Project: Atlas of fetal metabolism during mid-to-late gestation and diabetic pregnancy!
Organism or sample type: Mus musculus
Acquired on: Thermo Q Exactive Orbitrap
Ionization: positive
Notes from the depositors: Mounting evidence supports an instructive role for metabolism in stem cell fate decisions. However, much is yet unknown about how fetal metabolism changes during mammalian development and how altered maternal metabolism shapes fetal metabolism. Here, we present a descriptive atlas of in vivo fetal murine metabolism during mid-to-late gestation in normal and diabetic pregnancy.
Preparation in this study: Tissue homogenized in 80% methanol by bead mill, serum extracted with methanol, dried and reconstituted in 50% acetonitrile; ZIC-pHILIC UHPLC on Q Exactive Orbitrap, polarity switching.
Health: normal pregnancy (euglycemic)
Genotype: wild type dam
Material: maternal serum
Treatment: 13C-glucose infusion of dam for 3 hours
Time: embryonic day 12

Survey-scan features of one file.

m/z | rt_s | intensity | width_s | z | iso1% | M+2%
296.9253 | 955 | 2.8e4 | 63 | - | - | -
340.9147 | 955 | 2.2e4 | 60 | - | - | -
212.1249 | 955 | 2.1e4 | 31 | - | - | -
141.1132 | 955 | 1.5e4 | 250 | - | - | -
218.0420 | 955 | 1.1e4 | 101 | - | - | -
212.1362 | 955 | 9.8e3 | 28 | - | - | -
202.9177 | 955 | 7.6e3 | 98 | - | - | -
198.9614 | 955 | 7.5e3 | 42 | - | - | -
438.8391 | 955 | 7.5e3 | 63 | - | - | -
284.8665 | 955 | 7.4e3 | 21 | - | - | -
146.1173 | 955 | 6.6e3 | 210 | - | - | -
458.8847 | 955 | 6.3e3 | 31 | - | - | -
222.9457 | 955 | 6.0e3 | 84 | - | - | -
194.0842 | 959 | 1.9e5 | 270 | - | - | -
250.0503 | 959 | 8.7e4 | 112 | 1 | 8 | 8
119.0396 | 959 | 7.5e4 | 153 | - | - | -
120.9723 | 959 | 4.8e4 | 129 | 1 | 14 | 13
162.9288 | 959 | 4.6e4 | 115 | - | - | -
203.9554 | 959 | 3.4e4 | 112 | - | - | -
212.1742 | 959 | 2.5e4 | 31 | - | - | -
212.0101 | 959 | 2.4e4 | 42 | - | - | -
136.9496 | 959 | 2.1e4 | 94 | - | - | -
422.8638 | 959 | 1.3e4 | 52 | - | - | -
208.0886 | 959 | 1.1e4 | 140 | - | - | -
378.8734 | 959 | 1.0e4 | 38 | - | - | -
196.9665 | 959 | 9.8e3 | 108 | - | - | -
212.0748 | 959 | 9.1e3 | 56 | - | - | -
384.9042 | 959 | 7.9e3 | 66 | - | - | -
78.9562 | 959 | 7.7e3 | 150 | - | - | -
117.0660 | 959 | 7.5e3 | 216 | - | - | -
266.9140 | 959 | 6.8e3 | 31 | - | - | -
260.9115 | 959 | 6.3e3 | 42 | - | - | -
215.0760 | 959 | 6.3e3 | 45 | - | - | -
188.0267 | 959 | 5.9e3 | 17 | - | - | -
240.9181 | 959 | 5.6e3 | 38 | - | - | -
160.9010 | 959 | 5.0e3 | 14 | - | - | -
151.0864 | 959 | 4.5e3 | 38 | - | - | -
186.9437 | 962 | 9.9e4 | 42 | 1 | 11 | 14
202.9213 | 962 | 8.5e4 | 45 | - | - | -
164.9297 | 962 | 4.3e4 | 42 | - | - | -
218.9482 | 962 | 2.7e4 | 42 | - | - | -
182.0234 | 962 | 2.0e4 | 202 | - | - | -
362.8966 | 962 | 1.6e4 | 35 | - | - | -
406.8863 | 962 | 1.6e4 | 31 | - | - | -
262.9373 | 962 | 1.1e4 | 35 | - | - | -
306.9275 | 962 | 8.2e3 | 35 | - | - | -
524.8559 | 962 | 7.9e3 | 31 | - | - | -
264.9329 | 962 | 6.6e3 | 17 | - | - | -
146.9252 | 962 | 6.4e3 | 35 | - | - | -
462.8565 | 962 | 5.9e3 | 24 | - | - | -
244.9019 | 962 | 5.5e3 | 17 | - | - | -
177.0856 | 962 | 4.2e3 | 24 | - | - | -
226.9359 | 965 | 6.4e4 | 31 | 1 | 14 | 16
268.8926 | 965 | 5.0e4 | 31 | - | - | -
250.8911 | 965 | 2.2e4 | 24 | - | - | -
186.9116 | 965 | 1.8e4 | 34 | - | - | -
145.0186 | 965 | 1.2e4 | 108 | - | - | -
340.0402 | 965 | 9.8e3 | 48 | - | - | -
284.9193 | 965 | 9.3e3 | 24 | - | - | -
159.9954 | 965 | 9.3e3 | 42 | - | - | -
328.9092 | 965 | 8.5e3 | 21 | - | - | -
528.8278 | 965 | 8.3e3 | 21 | - | - | -
134.0809 | 965 | 5.1e3 | 158 | - | - | -
308.8850 | 969 | 2.7e4 | 21 | - | - | -
226.9038 | 969 | 1.8e4 | 21 | - | - | -
374.8561 | 969 | 1.7e4 | 20 | - | - | -
414.8485 | 969 | 1.3e4 | 17 | - | - | -
334.8730 | 969 | 1.1e4 | 21 | - | - | -
266.8962 | 969 | 1.1e4 | 17 | - | - | -
402.0142 | 969 | 9.6e3 | 24 | - | - | -
290.8834 | 969 | 8.9e3 | 17 | - | - | -
163.0291 | 969 | 8.7e3 | 115 | - | - | -
464.8434 | 972 | 2.0e4 | 17 | - | - | -
144.0653 | 972 | 1.4e4 | 17 | - | - | -
106.0865 | 972 | 1.3e4 | 250 | - | - | -
121.0189 | 972 | 6.5e3 | 87 | - | - | -
440.8759 | 972 | 6.2e3 | 34 | - | - | -
181.1219 | 972 | 5.2e3 | 31 | - | - | -
174.1486 | 976 | 5.3e3 | 70 | - | - | -
142.0053 | 979 | 3.0e4 | 43 | - | - | -
111.0554 | 979 | 9.0e3 | 216 | - | - | -
462.1450 | 979 | 8.3e3 | 219 | - | - | -
184.9609 | 985 | 2.6e4 | 73 | - | - | -
749.8000 | 989 | 4.2e4 | 22 | - | - | -
791.7910 | 989 | 3.4e4 | 32 | - | - | -
168.9374 | 991 | 1.8e5 | 22 | - | - | -
256.0582 | 991 | 8.5e4 | 39 | - | - | -
212.0322 | 991 | 7.8e4 | 35 | - | - | -
140.9711 | 991 | 7.5e4 | 80 | - | - | -
162.9286 | 991 | 5.0e4 | 46 | - | - | -
180.9636 | 991 | 4.9e4 | 46 | - | - | -
580.3655 | 991 | 4.5e4 | 32 | 2 | 107 | -
354.8941 | 991 | 3.7e4 | 26 | - | - | -
466.8549 | 991 | 3.6e4 | 19 | - | - | -
106.9603 | 991 | 2.6e4 | 29 | - | - | -
308.8847 | 991 | 2.6e4 | 35 | - | - | -
168.8866 | 995 | 2.5e5 | 26 | - | - | -
168.9532 | 995 | 2.5e5 | 26 | - | - | -
147.9978 | 995 | 2.5e5 | 29 | - | - | -
234.9567 | 995 | 1.5e5 | 29 | - | - | -
873.8002 | 995 | 1.5e5 | 19 | - | - | -
234.8798 | 995 | 1.5e5 | 16 | - | - | -
128.9347 | 995 | 1.4e5 | 39 | - | - | -
895.7833 | 995 | 1.3e5 | 26 | - | - | -
581.8364 | 995 | 9.6e4 | 19 | - | - | -
190.9535 | 995 | 9.4e4 | 29 | - | - | -
168.9751 | 995 | 9.0e4 | 12 | - | - | -
234.8210 | 995 | 8.8e4 | 26 | - | - | -
168.9352 | 995 | 8.8e4 | 29 | - | - | -
484.8942 | 995 | 8.7e4 | 35 | - | - | -
413.8722 | 995 | 8.2e4 | 16 | - | - | -
658.7726 | 995 | 7.9e4 | 22 | - | - | -
274.9594 | 995 | 7.7e4 | 29 | - | - | -
717.3297 | 995 | 7.5e4 | 19 | - | - | -
77.2044 | 995 | 7.1e4 | 13 | - | - | -
234.9275 | 995 | 6.7e4 | 22 | - | - | -
707.8094 | 995 | 6.2e4 | 19 | - | - | -
591.3562 | 995 | 6.2e4 | 22 | 2 | 77 | -
209.9721 | 995 | 6.1e4 | 26 | - | - | -
168.9168 | 995 | 5.9e4 | 23 | - | - | -
136.0213 | 995 | 5.8e4 | 226 | - | - | -
948.7645 | 995 | 5.7e4 | 22 | - | - | -
296.8663 | 995 | 5.5e4 | 29 | - | - | -
274.7886 | 995 | 5.4e4 | 29 | - | - | -
275.0274 | 995 | 4.7e4 | 26 | - | - | -
843.3024 | 995 | 4.4e4 | 22 | 2 | 135 | -
171.0987 | 995 | 4.3e4 | 35 | - | - | -
212.9690 | 995 | 4.0e4 | 26 | - | - | -
826.7360 | 995 | 3.8e4 | 16 | - | - | -
833.7826 | 995 | 3.7e4 | 26 | - | - | -
234.9439 | 995 | 3.6e4 | 19 | - | - | -
358.8797 | 995 | 3.6e4 | 29 | - | - | -
213.0176 | 995 | 3.4e4 | 19 | - | - | -
274.8894 | 995 | 3.3e4 | 29 | - | - | -
380.8227 | 995 | 3.3e4 | 22 | - | - | -
146.1649 | 995 | 3.1e4 | 317 | - | - | -
602.3469 | 995 | 3.1e4 | 19 | - | - | -
718.8006 | 995 | 3.1e4 | 22 | - | - | -
938.2752 | 995 | 3.0e4 | 26 | - | - | -
228.9507 | 995 | 3.0e4 | 76 | - | - | -
84.9632 | 995 | 3.0e4 | 16 | - | - | -
969.2751 | 995 | 2.7e4 | 19 | 2 | 186 | -
527.0135 | 995 | 2.7e4 | 19 | - | - | -
356.8958 | 995 | 2.5e4 | 32 | - | - | -
212.8526 | 995 | 2.5e4 | 19 | - | - | -
643.8367 | 998 | 2.9e5 | 19 | - | - | -
946.7924 | 998 | 2.9e5 | 19 | 1 | 13 | -
698.7914 | 998 | 2.8e5 | 22 | - | - | -
727.8187 | 998 | 2.7e5 | 19 | - | - | -
906.7739 | 998 | 2.7e5 | 19 | 1 | 12 | -
685.8275 | 998 | 2.5e5 | 22 | - | - | -
842.8011 | 998 | 2.2e5 | 19 | 1 | 27 | -
747.8281 | 998 | 2.2e5 | 19 | - | - | -
769.8099 | 998 | 2.2e5 | 19 | - | - | -
211.9514 | 998 | 2.1e5 | 22 | - | - | -
559.8546 | 998 | 2.0e5 | 19 | - | - | -
537.8727 | 998 | 2.0e5 | 19 | - | - | -
926.7840 | 998 | 2.0e5 | 19 | - | - | -
636.7913 | 998 | 1.9e5 | 19 | - | - | -
789.8190 | 998 | 1.7e5 | 19 | - | - | -
517.8637 | 998 | 1.7e5 | 19 | - | - | -
853.7918 | 998 | 1.6e5 | 22 | - | - | -
760.7912 | 998 | 1.6e5 | 19 | - | - | -
506.8728 | 998 | 1.6e5 | 19 | - | - | -
612.8367 | 998 | 1.5e5 | 16 | - | - | -
782.7731 | 998 | 1.4e5 | 19 | - | - | -
314.9015 | 998 | 1.3e5 | 22 | - | - | -
70.3157 | 998 | 1.2e5 | 19 | - | - | -
398.8839 | 998 | 1.1e5 | 19 | - | - | -
990.7558 | 998 | 1.1e5 | 19 | - | - | -
831.8103 | 998 | 1.1e5 | 26 | - | - | -
696.8183 | 998 | 1.0e5 | 19 | - | - | -
528.8551 | 998 | 1.0e5 | 19 | - | - | -
317.9151 | 998 | 9.9e4 | 19 | - | - | -
622.3557 | 998 | 9.8e4 | 19 | 2 | 53 | -
592.8006 | 998 | 9.7e4 | 19 | - | - | -
937.7743 | 998 | 9.6e4 | 22 | - | - | -
720.7729 | 998 | 9.5e4 | 19 | - | - | -
759.3197 | 998 | 9.0e4 | 19 | - | - | -
79.6470 | 998 | 8.7e4 | 19 | - | - | -
675.3384 | 998 | 8.4e4 | 19 | 2 | 67 | -
539.8452 | 998 | 8.0e4 | 16 | - | - | -
915.7918 | 998 | 7.8e4 | 19 | - | - | -
780.8001 | 998 | 7.7e4 | 26 | - | - | -
633.3475 | 998 | 7.3e4 | 19 | - | - | -
664.3471 | 998 | 7.1e4 | 26 | 2 | 75 | -
928.7543 | 998 | 6.8e4 | 22 | - | - | -
957.7827 | 998 | 6.3e4 | 19 | - | - | -
864.7816 | 998 | 6.2e4 | 22 | - | - | -
844.7726 | 998 | 6.1e4 | 22 | - | - | -
455.8633 | 998 | 6.0e4 | 19 | - | - | -
979.7640 | 998 | 6.0e4 | 29 | - | - | -
748.3290 | 998 | 5.2e4 | 22 | - | - | -
88.9783 | 998 | 4.9e4 | 19 | - | - | -
686.3291 | 998 | 4.9e4 | 19 | - | - | -
728.3192 | 998 | 4.8e4 | 19 | - | - | -
549.3649 | 998 | 4.8e4 | 22 | - | - | -
497.8541 | 998 | 4.7e4 | 16 | - | - | -
72.7581 | 998 | 4.5e4 | 19 | - | - | -
124.0968 | 998 | 4.4e4 | 473 | - | - | -
770.3107 | 998 | 4.4e4 | 26 | - | - | -
420.8655 | 998 | 4.0e4 | 19 | - | - | -
261.1203 | 998 | 3.8e4 | 228 | - | - | -
378.8780 | 998 | 3.8e4 | 22 | - | - | -
169.9794 | 998 | 3.4e4 | 26 | - | - | -
86.5358 | 998 | 3.3e4 | 19 | - | - | -
166.9745 | 998 | 3.2e4 | 42 | - | - | -
875.7734 | 998 | 3.1e4 | 26 | - | - | -
907.2757 | 998 | 2.9e4 | 19 | 2 | 115 | -
82.0894 | 998 | 2.7e4 | 16 | - | - | -
854.2941 | 998 | 2.2e4 | 19 | - | - | -
896.2834 | 998 | 2.2e4 | 29 | - | - | -
335.1240 | 998 | 1.8e4 | 32 | - | - | -
168.9199 | 1001 | 2.6e5 | 26 | - | - | -
168.9386 | 1001 | 2.1e5 | 29 | - | - | -
128.9625 | 1001 | 1.9e5 | 19 | - | - | -
811.8007 | 1001 | 1.8e5 | 22 | - | - | -
128.9430 | 1001 | 1.8e5 | 22 | - | - | -
168.8896 | 1001 | 1.4e5 | 19 | - | - | -
235.0118 | 1001 | 1.2e5 | 22 | - | - | -
234.8750 | 1001 | 1.2e5 | 19 | - | - | -
475.8723 | 1001 | 1.1e5 | 19 | - | - | -
186.9562 | 1001 | 1.0e5 | 26 | - | - | -
296.9726 | 1001 | 9.4e4 | 26 | - | - | -
706.3383 | 1001 | 9.0e4 | 13 | 2 | 55 | -
168.9602 | 1001 | 8.9e4 | 22 | - | - | -
274.8939 | 1001 | 8.3e4 | 26 | - | - | -
804.7546 | 1001 | 8.2e4 | 19 | - | - | -
104.0085 | 1001 | 8.0e4 | 29 | - | - | -
297.0523 | 1001 | 7.8e4 | 26 | - | - | -
168.9259 | 1001 | 7.7e4 | 16 | - | - | -
296.8576 | 1001 | 7.7e4 | 19 | - | - | -
623.8267 | 1001 | 7.3e4 | 19 | - | - | -
275.0319 | 1001 | 6.6e4 | 22 | - | - | -
444.8720 | 1001 | 6.0e4 | 26 | - | - | -
801.3115 | 1001 | 6.0e4 | 19 | - | - | -
319.0486 | 1001 | 5.4e4 | 22 | - | - | -
644.3385 | 1001 | 4.9e4 | 22 | - | - | -
127.9693 | 1001 | 4.6e4 | 29 | - | - | -
379.9153 | 1001 | 4.5e4 | 19 | - | - | -
885.2932 | 1001 | 4.5e4 | 19 | - | - | -
634.8189 | 1001 | 4.4e4 | 22 | - | - | -
312.9064 | 1001 | 4.1e4 | 39 | - | - | -
812.3020 | 1001 | 3.9e4 | 22 | - | - | -
275.0556 | 1001 | 3.8e4 | 22 | - | - | -
495.8817 | 1001 | 3.8e4 | 16 | - | - | -
568.8723 | 1001 | 3.5e4 | 16 | - | - | -
538.3741 | 1001 | 3.4e4 | 16 | - | - | -
398.8715 | 1001 | 3.2e4 | 32 | - | - | -
296.0506 | 1001 | 3.2e4 | 32 | - | - | -
82.0267 | 1001 | 3.0e4 | 32 | - | - | -
107.0008 | 1001 | 3.0e4 | 19 | - | - | -
340.9492 | 1001 | 2.9e4 | 22 | - | - | -
959.7561 | 1001 | 2.7e4 | 22 | - | - | -
74.2287 | 1001 | 2.4e4 | 22 | - | - | -
216.0659 | 1001 | 2.0e4 | 66 | - | - | -
128.9447 | 1004 | 2.1e5 | 19 | - | - | -
128.9644 | 1004 | 1.4e5 | 26 | - | - | -
128.9612 | 1004 | 1.4e5 | 26 | - | - | -
128.9735 | 1004 | 1.2e5 | 19 | - | - | -
168.9307 | 1004 | 9.9e4 | 16 | - | - | -
128.9413 | 1004 | 6.5e4 | 26 | - | - | -
168.9574 | 1004 | 6.4e4 | 22 | - | - | -
234.8934 | 1004 | 6.0e4 | 22 | - | - | -
292.9073 | 1004 | 5.5e4 | 43 | - | - | -
168.9629 | 1004 | 5.4e4 | 26 | - | - | -
168.9766 | 1004 | 4.4e4 | 19 | - | - | -
250.9324 | 1004 | 4.4e4 | 35 | - | - | -
119.0896 | 1004 | 3.7e4 | 614 | - | - | -
380.9791 | 1004 | 3.6e4 | 26 | - | - | -
145.9798 | 1004 | 3.6e4 | 26 | - | - | -
274.9846 | 1004 | 3.6e4 | 29 | - | - | -
292.9198 | 1004 | 3.3e4 | 19 | - | - | -
273.9514 | 1004 | 3.3e4 | 26 | - | - | -
206.9428 | 1008 | 5.5e4 | 46 | - | - | -
268.8927 | 1008 | 5.1e4 | 39 | - | - | -
629.8416 | 1008 | 3.3e4 | 24 | - | - | -
236.0723 | 1008 | 2.9e4 | 101 | - | - | -
586.8193 | 1011 | 4.9e4 | 27 | - | - | -
235.0799 | 1011 | 3.4e4 | 171 | - | - | -
713.8232 | 1011 | 2.8e4 | 13 | - | - | -
777.7957 | 1011 | 2.5e4 | 24 | - | - | -
755.8140 | 1011 | 2.2e4 | 13 | - | - | -
142.9476 | 1011 | 1.9e4 | 31 | - | - | -
568.7825 | 1011 | 1.6e4 | 31 | - | - | -
542.8557 | 1014 | 2.0e5 | 24 | 1 | 9 | 7
356.8548 | 1014 | 1.5e5 | 27 | - | - | -
480.8555 | 1014 | 9.6e4 | 24 | - | - | -
418.8553 | 1014 | 9.3e4 | 27 | - | - | -
564.8377 | 1014 | 9.0e4 | 24 | - | - | -
648.8193 | 1014 | 7.3e4 | 27 | - | - | -
626.8377 | 1014 | 7.2e4 | 24 | - | - | -
440.8375 | 1014 | 5.1e4 | 27 | - | - | -
710.8196 | 1014 | 4.9e4 | 24 | - | - | -
462.8188 | 1014 | 4.7e4 | 27 | - | - | -
682.8232 | 1014 | 3.6e4 | 20 | - | - | -
292.8812 | 1014 | 3.1e4 | 21 | - | - | -
735.8054 | 1014 | 2.2e4 | 14 | - | - | -
608.8008 | 1014 | 2.0e4 | 27 | - | - | -
850.7875 | 1014 | 1.9e4 | 17 | - | - | -
230.1394 | 1014 | 1.6e4 | 171 | - | - | -
228.9092 | 1017 | 2.4e5 | 24 | - | - | -
396.8733 | 1017 | 2.3e5 | 24 | - | - | -
374.8913 | 1017 | 1.5e5 | 27 | - | - | -
268.9014 | 1017 | 1.0e5 | 27 | - | - | -
396.8472 | 1017 | 8.2e4 | 27 | - | - | -
458.8733 | 1017 | 7.6e4 | 24 | - | - | -
502.8373 | 1017 | 7.4e4 | 27 | - | - | -
732.8013 | 1017 | 6.6e4 | 30 | - | - | -
144.9455 | 1017 | 4.9e4 | 27 | - | - | -
144.8806 | 1017 | 4.6e4 | 21 | - | - | -
816.7836 | 1017 | 4.6e4 | 30 | - | - | -
670.8015 | 1017 | 4.5e4 | 24 | - | - | -
524.8192 | 1017 | 3.2e4 | 21 | - | - | -
144.9205 | 1017 | 3.2e4 | 10 | - | - | -
900.7653 | 1017 | 2.9e4 | 27 | - | - | -
794.8018 | 1017 | 2.7e4 | 20 | - | - | -
984.7480 | 1017 | 2.5e4 | 14 | - | - | -
692.7828 | 1017 | 2.1e4 | 31 | - | - | -
336.8705 | 1017 | 1.9e4 | 21 | - | - | -
726.7925 | 1017 | 1.5e4 | 24 | - | - | -
106.0864 | 1017 | 1.4e4 | 335 | - | - | -
701.7999 | 1017 | 1.4e4 | 17 | - | - | -
630.7826 | 1017 | 1.3e4 | 28 | - | - | -
184.9111 | 1017 | 1.3e4 | 17 | - | - | -
192.1591 | 1017 | 1.3e4 | 103 | - | - | -
922.7474 | 1017 | 1.3e4 | 21 | - | - | -
637.8281 | 1017 | 1.2e4 | 21 | - | - | -
290.9092 | 1021 | 1.8e5 | 24 | - | - | -
122.9455 | 1021 | 1.7e5 | 28 | - | - | -
258.9358 | 1021 | 1.1e5 | 34 | - | - | -
306.8572 | 1021 | 5.9e4 | 21 | - | - | -
324.9071 | 1021 | 5.6e4 | 38 | - | - | -
80.9542 | 1021 | 5.3e4 | 24 | - | - | -
302.9254 | 1021 | 4.4e4 | 34 | - | - | -
558.8294 | 1021 | 4.2e4 | 21 | - | - | -
244.8831 | 1021 | 3.4e4 | 21 | - | - | -
386.9075 | 1021 | 3.0e4 | 38 | - | - | -
236.9540 | 1021 | 2.9e4 | 24 | - | - | -
218.9434 | 1021 | 2.8e4 | 24 | - | - | -
580.8115 | 1021 | 2.6e4 | 31 | - | - | -
774.7923 | 1021 | 2.0e4 | 18 | - | - | -
434.8291 | 1021 | 1.9e4 | 21 | - | - | -
754.7830 | 1021 | 1.9e4 | 31 | - | - | -
79.9902 | 1021 | 1.9e4 | 24 | - | - | -
412.8212 | 1021 | 1.9e4 | 35 | - | - | -
470.8896 | 1021 | 1.8e4 | 41 | - | - | -
858.7758 | 1021 | 1.7e4 | 14 | - | - | -
518.8113 | 1021 | 1.6e4 | 38 | - | - | -
838.7657 | 1021 | 1.4e4 | 24 | - | - | -
258.9617 | 1021 | 1.4e4 | 21 | - | - | -
448.9076 | 1021 | 1.2e4 | 21 | - | - | -
602.7931 | 1021 | 1.1e4 | 35 | - | - | -
510.9077 | 1021 | 1.1e4 | 21 | - | - | -
200.8934 | 1025 | 2.3e5 | 24 | - | - | -
192.9644 | 1025 | 1.6e5 | 31 | - | - | -
266.8648 | 1025 | 1.4e5 | 21 | - | - | -
162.8991 | 1025 | 8.6e4 | 24 | - | - | -
328.8650 | 1025 | 7.5e4 | 21 | - | - | -
350.8468 | 1025 | 5.3e4 | 21 | - | - | -
280.9436 | 1025 | 4.3e4 | 24 | - | - | -
412.8470 | 1025 | 4.0e4 | 24 | - | - | -
364.9256 | 1025 | 3.5e4 | 24 | - | - | -
202.8915 | 1025 | 3.4e4 | 21 | - | - | -
372.8286 | 1025 | 3.2e4 | 24 | - | - | -
306.8831 | 1025 | 3.1e4 | 18 | - | - | -
142.0053 | 1025 | 2.7e4 | 41 | - | - | -
151.9711 | 1025 | 2.6e4 | 24 | - | - | -
664.7934 | 1025 | 2.2e4 | 31 | - | - | -
390.8651 | 1025 | 2.2e4 | 18 | - | - | -
268.8629 | 1025 | 2.1e4 | 18 | - | - | -
496.8294 | 1025 | 1.9e4 | 18 | - | - | -
474.8474 | 1025 | 1.8e4 | 18 | - | - | -
364.8998 | 1025 | 1.6e4 | 35 | - | - | -
748.7757 | 1025 | 1.5e4 | 28 | - | - | -
832.7567 | 1025 | 1.4e4 | 21 | - | - | -
740.7868 | 1025 | 1.4e4 | 17 | - | - | -
478.7930 | 1025 | 1.3e4 | 35 | - | - | -
124.9437 | 1025 | 1.3e4 | 17 | - | - | -
606.8282 | 1025 | 1.2e4 | 21 | - | - | -
184.8932 | 1025 | 1.2e4 | 17 | - | - | -
430.8712 | 1025 | 1.1e4 | 31 | - | - | -
866.7593 | 1025 | 1.1e4 | 14 | - | - | -
824.7687 | 1025 | 1.0e4 | 14 | - | - | -
456.8115 | 1025 | 1.0e4 | 39 | - | - | -
94.9299 | 1028 | 8.5e4 | 28 | - | - | -
111.9790 | 1028 | 4.1e4 | 28 | - | - | -
144.9726 | 1028 | 3.5e4 | 28 | - | - | -
272.0320 | 1028 | 1.9e4 | 38 | - | - | -
138.9191 | 1028 | 1.9e4 | 42 | - | - | -
167.9450 | 1028 | 9.0e3 | 42 | - | - | -
89.0689 | 1031 | 5.2e4 | 31 | - | - | -
136.9982 | 1031 | 1.7e4 | 49 | - | - | -
656.8052 | 1031 | 9.5e3 | 21 | - | - | -
97.0063 | 1035 | 6.2e3 | 14 | - | - | -
232.0397 | 1038 | 1.1e4 | 49 | - | - | -
176.9906 | 1042 | 1.5e4 | 46 | - | - | -
308.9333 | 1042 | 7.3e3 | 21 | - | - | -
118.0522 | 1042 | 4.7e3 | 25 | - | - | -
212.0111 | 1045 | 2.5e4 | 64 | - | - | -
